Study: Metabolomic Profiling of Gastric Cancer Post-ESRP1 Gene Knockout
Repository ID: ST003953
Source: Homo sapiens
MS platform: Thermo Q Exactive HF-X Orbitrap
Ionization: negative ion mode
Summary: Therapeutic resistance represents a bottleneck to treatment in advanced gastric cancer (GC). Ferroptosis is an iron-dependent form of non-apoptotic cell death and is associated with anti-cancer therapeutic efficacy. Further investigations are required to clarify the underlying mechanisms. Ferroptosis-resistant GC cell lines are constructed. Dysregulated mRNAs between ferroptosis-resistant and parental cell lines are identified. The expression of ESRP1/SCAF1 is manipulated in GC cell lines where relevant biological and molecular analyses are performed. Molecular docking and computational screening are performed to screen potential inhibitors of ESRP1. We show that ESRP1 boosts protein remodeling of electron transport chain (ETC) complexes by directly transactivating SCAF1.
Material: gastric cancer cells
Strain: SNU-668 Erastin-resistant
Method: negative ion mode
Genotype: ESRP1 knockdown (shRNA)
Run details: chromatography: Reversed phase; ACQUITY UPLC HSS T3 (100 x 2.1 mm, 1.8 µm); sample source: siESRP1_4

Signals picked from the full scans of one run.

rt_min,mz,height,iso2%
6.34,768.5310,6.9e5,-
6.34,572.2917,5.9e5,-
6.34,134.8884,5.0e5,-
6.34,381.2314,3.9e5,-
6.34,311.9745,3.2e5,-
6.34,218.9648,3.2e5,-
6.35,363.2093,2.0e6,-
6.35,197.7550,1.5e6,-
6.35,195.7588,1.2e6,-
6.35,549.3129,8.6e5,-
6.35,424.1771,7.8e5,-
6.35,365.2061,7.5e5,-
6.35,712.4688,4.6e5,-
6.35,173.0812,3.6e5,-
6.35,564.3659,3.2e5,-
6.36,540.3297,3.2e6,-
6.36,494.2410,3.2e6,31
6.36,403.2807,1.4e6,-
6.36,521.2601,1.3e6,-
6.36,490.0706,9.6e5,-
6.36,466.2929,6.0e5,-
6.36,510.2152,4.9e5,-
6.36,142.9280,2.9e5,-
6.37,566.3455,3.7e6,-
6.37,597.3036,3.0e6,-
6.37,388.2524,2.3e6,-
6.37,397.1579,1.9e6,42
6.37,340.2853,1.7e6,-
6.37,571.2880,1.4e6,-
6.37,483.2716,7.3e5,-
6.37,199.7505,6.9e5,-
6.37,552.1997,6.1e5,-
6.37,749.5163,6.1e5,-
6.37,520.2569,5.8e5,-
6.37,504.2702,5.2e5,-
6.37,773.5323,4.6e5,-
6.37,407.1868,4.6e5,-
6.37,329.1863,3.6e6,-
6.37,198.8078,3.2e6,-
6.37,196.8107,2.7e6,-
6.37,396.0921,2.4e6,-
6.37,398.0891,1.8e6,-
6.37,356.2802,1.6e6,-
6.37,791.5183,1.4e6,-
6.37,331.1832,1.3e6,-
6.37,583.3357,1.2e6,-
6.37,434.0657,9.2e5,-
6.37,122.8931,7.8e5,-
6.37,209.0943,6.4e5,-
6.38,406.2627,3.5e6,-
6.38,800.5439,1.2e6,-
6.38,822.4579,4.4e5,-
6.38,317.2330,2.9e5,-
6.39,358.2418,2.4e6,-
6.39,367.2638,1.7e6,-
6.39,360.2670,6.7e5,-
6.39,378.2777,5.8e5,-
6.39,394.2184,5.3e5,-
6.39,778.5591,4.9e5,-
6.40,360.2388,3.0e6,-
6.40,303.2326,2.4e6,-
6.40,335.2169,2.0e6,-
6.40,251.2379,1.7e6,-
6.40,790.5151,1.6e6,-
6.40,329.2484,1.1e6,-
6.40,98.9381,1.1e6,-
6.40,365.2458,9.1e5,-
6.40,391.2616,8.8e5,-
6.40,792.5191,8.1e5,-
6.40,313.2384,6.4e5,-
6.40,467.2932,4.4e5,-
6.40,741.5259,4.0e5,-
6.40,134.0463,3.4e5,-
6.41,101.9327,2.6e6,-
6.41,450.2983,2.5e6,-
6.41,269.2121,1.9e6,-
6.41,129.9748,1.6e6,-
6.41,253.2172,6.8e5,-
6.41,384.2574,6.6e5,-
6.41,833.5181,5.3e5,-
6.41,367.2436,4.6e5,-
6.41,160.9346,4.2e5,-
6.41,740.5237,4.2e5,-
6.41,323.2590,3.2e5,-
6.41,117.9353,2.0e6,-
6.41,114.9330,1.6e6,-
6.41,353.2153,6.0e5,-
6.41,367.2309,5.2e5,-
6.41,161.0447,5.0e5,-
6.41,118.8988,4.6e5,-
6.41,303.0934,3.6e5,-
6.41,883.5330,3.4e5,-
6.41,831.5948,3.1e5,-
6.41,818.5357,3.1e5,-
6.41,276.8325,3.1e5,-
6.41,718.5386,3.1e5,-
6.42,321.2198,1.8e6,-
6.42,138.8891,1.2e6,-
6.42,323.2170,8.1e5,-
6.42,348.2388,6.9e5,-
6.42,86.0060,4.4e5,-
6.42,807.5014,3.8e5,-
6.42,103.0390,3.2e5,-
6.42,595.3179,3.1e5,-
6.43,538.2675,9.8e5,-
6.43,102.9309,6.9e5,-
6.43,621.3334,6.2e5,-
6.43,239.2376,5.4e5,-
6.43,180.8412,3.2e5,-
6.43,128.8911,2.9e5,-
6.44,159.0106,1.3e6,-
6.44,158.9363,1.2e6,-
6.44,177.9487,8.5e5,-
6.44,553.3256,5.6e5,-
6.44,311.2588,5.2e5,-
6.44,136.9195,4.7e5,-
6.45,604.3629,2.0e6,-
6.45,325.2744,1.8e6,-
6.45,551.3279,1.5e6,-
6.45,115.9422,1.2e6,-
6.45,118.9259,8.8e5,-
6.45,361.2517,7.6e5,-
6.45,136.9210,5.0e5,-
6.45,158.9685,4.4e5,-
6.45,255.8218,3.6e5,-
6.45,98.9479,3.6e5,-
6.45,218.1029,3.5e5,-
6.45,776.5371,3.1e5,-
6.45,115.8976,1.0e6,-
6.45,117.9239,9.1e5,-
6.45,277.1226,8.4e5,-
6.45,158.9823,6.8e5,-
6.45,197.8165,6.1e5,-
6.45,700.5278,5.5e5,-
6.45,311.9744,3.6e5,-
6.45,390.2680,3.0e5,-
6.45,159.9378,3.0e5,-
6.46,183.8338,1.2e6,-
6.46,184.9266,8.8e5,-
6.46,211.9461,6.1e5,-
6.46,826.5592,5.7e5,-
6.46,817.5344,5.3e5,-
6.46,90.9869,4.9e5,-
6.46,330.7538,3.0e5,-
6.46,172.8673,2.9e5,-
6.47,181.8368,3.5e6,-
6.47,197.7967,9.3e5,-
6.47,146.9310,8.1e5,-
6.47,195.7999,6.3e5,-
6.47,257.8189,4.4e5,-
6.48,524.2983,1.6e6,-
6.48,283.1103,1.1e6,-
6.48,209.0943,6.2e5,-
6.48,423.3263,5.9e5,-
6.48,116.0343,4.4e5,-
6.48,224.8265,3.8e5,-
6.49,195.8631,9.2e5,-
6.49,326.7592,7.2e5,-
6.49,522.2722,6.7e5,-
6.49,384.2362,5.6e5,-
6.49,116.9516,4.0e5,-
6.49,153.9042,3.9e5,-
6.49,271.2364,3.0e5,-
6.49,362.2545,2.3e6,-
6.49,253.2534,1.3e6,-
6.49,357.2174,1.1e6,-
6.49,487.2878,9.2e5,-
6.49,424.1241,6.8e5,-
6.49,211.8303,3.2e5,-
6.49,143.8642,3.0e5,-
6.50,489.2769,2.3e6,-
6.50,177.8441,1.3e6,-
6.50,416.0741,1.1e6,-
6.50,418.0710,9.4e5,-
6.50,355.1581,8.9e5,-
6.50,374.1317,7.6e5,-
6.50,199.8582,6.5e5,-
6.50,386.7148,3.8e5,-
6.50,201.8071,3.0e5,-
6.51,117.9276,2.9e6,-
6.51,221.8884,2.9e6,-
6.51,219.8913,2.6e6,-
6.51,442.0894,2.2e6,81
6.51,400.1470,1.6e6,30
6.51,197.7580,1.3e6,-
6.51,381.1733,1.2e6,-
6.51,600.3227,1.1e6,-
6.51,223.8854,8.6e5,-
6.51,197.8182,8.0e5,-
6.51,243.7549,6.7e5,-
6.51,134.8998,5.9e5,-
6.51,115.9245,5.3e5,-
6.51,199.8151,4.9e5,-
6.51,191.8545,4.9e5,-
6.51,130.0500,4.4e5,-
6.51,218.9648,3.5e5,-
6.51,276.8325,3.4e5,-
6.51,280.8265,3.0e5,-
6.52,134.8645,2.7e6,-
6.52,151.8732,2.2e6,-
6.52,87.0024,1.8e6,-
6.52,134.8962,1.7e6,-
6.52,139.0061,1.7e6,-
6.52,393.2773,1.5e6,35
6.52,281.2484,1.3e6,-
6.52,136.8618,1.2e6,-
6.52,115.8963,1.2e6,-
6.52,446.0836,5.9e5,-
6.52,175.8390,5.4e5,-
6.52,92.9100,5.3e5,-
6.52,458.6501,5.0e5,-
6.52,116.9039,4.6e5,-
6.52,381.2465,4.5e5,-
6.52,723.5205,4.3e5,-
6.52,202.8020,4.2e5,-
6.52,153.8322,4.2e5,-
6.52,160.8041,4.0e5,-
6.52,294.8034,4.0e5,-
6.52,255.2328,3.5e5,-
6.52,204.7910,3.1e5,-
6.52,165.8358,3.1e5,-
6.52,511.3032,2.9e5,-
6.53,266.8038,1.5e6,-
6.53,518.1415,4.3e5,-
6.53,165.9391,3.9e5,-
6.53,303.0975,3.4e5,-
6.53,173.0812,3.4e5,-
6.53,404.6860,2.9e5,-
6.53,344.7302,8.0e5,-
6.53,778.5146,7.0e5,-
6.53,288.7690,5.3e5,-
6.53,313.2746,3.9e5,-
6.53,170.8701,3.9e5,-
6.53,460.6474,3.7e5,-
6.53,178.8435,3.6e5,-
6.53,352.7893,3.0e5,-
6.54,599.3194,3.5e6,-
6.54,195.7616,1.0e6,-
6.54,842.5462,9.8e5,-
6.54,328.7564,5.8e5,-
6.54,400.6916,5.2e5,-
6.54,788.5434,4.9e5,-
6.54,657.2778,4.0e5,-
6.54,714.5076,3.3e5,-
6.54,754.4992,3.2e5,-
6.55,459.2933,3.8e5,-
6.55,121.9501,3.8e5,-
6.55,445.6814,3.3e5,-
6.55,411.7365,3.1e5,-
6.56,780.5166,4.4e5,-
6.56,324.7622,4.2e5,-
6.56,330.7534,4.0e5,-
6.56,853.5791,3.8e5,-
6.56,512.6876,3.4e5,-
6.56,324.8355,3.3e5,-
6.56,452.7322,2.9e5,-
6.57,297.8167,9.4e5,-
6.57,241.7576,8.9e5,-
6.57,816.5307,8.5e5,-
6.57,272.7949,5.5e5,-
6.57,239.7602,5.4e5,-
6.57,119.9696,5.2e5,-
6.57,146.9703,5.1e5,-
6.57,353.3057,5.1e5,-
6.57,779.5181,4.2e5,-
6.57,146.9581,4.0e5,-
6.57,129.9748,3.4e6,-
6.57,208.8447,1.1e6,-
6.57,302.7458,6.6e5,-
6.57,319.8165,5.9e5,-
6.57,329.7648,5.2e5,-
6.57,869.5648,4.9e5,-
6.57,844.5484,4.9e5,-
6.57,385.7260,4.8e5,-
6.57,358.7071,4.6e5,-
6.57,425.7137,3.5e5,-
6.57,142.0500,3.5e5,-
6.57,474.6237,3.1e5,-
6.57,454.7297,3.0e5,-
6.58,558.3322,7.6e5,-
6.58,371.7491,6.2e5,-
6.58,228.8130,5.6e5,-
6.58,852.5749,5.5e5,-
6.58,568.3611,4.5e5,-
6.58,380.7970,4.0e5,-
6.58,487.6659,3.6e5,-
6.58,518.6056,3.3e5,-
6.58,242.7899,3.3e5,-
6.58,485.6691,3.3e5,-
6.59,182.9294,1.5e6,-
6.59,286.7719,1.3e6,-
6.59,146.9581,6.8e5,-
6.59,427.7105,6.2e5,-
6.59,402.6886,5.9e5,-
6.59,508.3398,5.8e5,-
6.59,158.9668,5.5e5,-
6.59,210.9494,5.4e5,-
6.59,298.7514,4.9e5,-
6.59,360.7043,4.8e5,-
6.59,181.8990,4.2e5,-
6.59,115.9147,4.2e5,-
6.59,384.7178,3.9e5,-
6.59,255.8324,3.6e5,-
6.59,247.8900,3.6e5,-
6.59,378.8001,3.5e5,-
6.59,346.7274,3.1e5,-
6.60,342.7330,9.3e5,-
6.60,826.5595,5.0e5,-
6.60,818.5315,4.9e5,-
6.60,215.8680,4.2e5,-
6.60,476.6211,3.7e5,-
6.60,418.6629,3.5e5,-
6.61,104.9528,3.6e6,-
6.61,416.6655,3.7e5,-
6.61,147.0290,3.6e5,-
6.61,163.8461,3.3e5,-
6.61,125.8722,3.2e5,-
6.61,197.8601,1.2e6,-
6.61,327.2902,7.4e5,-
6.61,197.8181,6.2e5,-
6.61,146.9718,6.1e5,-
6.61,144.0657,3.1e5,-
6.62,116.0707,2.9e5,-
6.63,473.2818,1.7e6,-
6.63,764.5551,1.0e6,-
6.63,402.1628,4.2e5,-
6.63,479.2231,3.9e5,-
6.64,737.5362,2.9e6,-
6.64,401.2400,1.4e6,-
6.64,742.5384,1.4e6,-
6.64,739.5351,1.1e6,-
6.64,444.1053,9.0e5,-
6.64,446.1018,8.1e5,-
6.64,129.0183,3.5e5,-
6.64,853.4906,3.1e5,-
6.65,374.2211,2.7e6,35
6.65,146.9578,4.2e5,-
6.65,802.5596,2.8e6,-
6.65,819.5502,1.9e6,-
6.65,747.5650,1.6e6,-
6.65,687.5437,1.2e6,-
6.65,850.4886,6.5e5,72
6.65,860.5175,5.1e5,-
6.65,197.8163,4.1e5,-
6.65,765.5581,4.0e5,-
6.66,738.5393,1.3e6,-
6.66,134.8962,6.6e5,-
6.66,877.5075,5.0e5,-
6.67,104.9528,3.2e6,-
6.67,261.1374,4.2e5,-
6.67,145.0497,3.6e5,-
6.68,192.0660,3.5e5,-
6.68,164.9372,3.2e5,-
6.68,498.2269,3.2e5,-
6.69,190.0537,5.3e5,-
6.70,776.5439,2.3e6,14
6.70,824.4733,4.7e5,-
6.71,487.3050,1.6e6,41
6.71,716.5228,1.2e6,-
6.71,828.5747,5.2e5,-
6.71,826.4719,4.5e5,-
6.71,514.3235,1.6e6,-
6.71,165.0185,6.4e5,-
6.71,611.3108,4.8e5,-
6.71,202.1079,4.2e5,-
6.71,834.5037,3.9e5,-
6.71,195.7998,3.4e5,-
6.71,381.9228,3.0e5,-
6.72,132.8669,3.0e6,-
6.72,217.1077,3.3e5,-
6.73,126.0299,6.1e5,-
6.73,134.9265,3.7e5,-
6.73,257.8187,3.1e5,-
6.73,119.0339,3.1e5,-
6.75,221.0815,2.7e6,-
6.75,717.5262,5.9e5,-
6.75,303.1448,4.3e5,-
6.75,199.7538,3.8e5,-
6.75,845.5654,3.3e5,-
6.75,131.0340,3.0e5,-
6.75,158.9842,5.6e5,-
6.76,197.0216,1.2e6,-
6.76,740.4991,6.9e5,-
6.76,146.9578,5.2e5,-
6.76,383.9201,2.9e5,-
6.77,115.9433,1.3e6,-
6.77,130.0864,7.5e5,-
6.77,222.0849,4.3e5,-
6.77,165.9783,4.1e5,-
6.77,233.1543,4.1e5,-
6.77,878.5082,3.8e5,-
6.77,195.8207,2.9e5,-
6.78,182.9879,5.8e5,-
6.79,132.8992,2.7e6,-
6.79,146.9720,6.9e5,-
6.79,750.5280,4.3e5,-
6.79,742.5000,3.4e5,-
6.79,818.5466,7.5e5,-
6.79,456.7267,3.4e5,-
6.80,195.7998,2.9e5,-
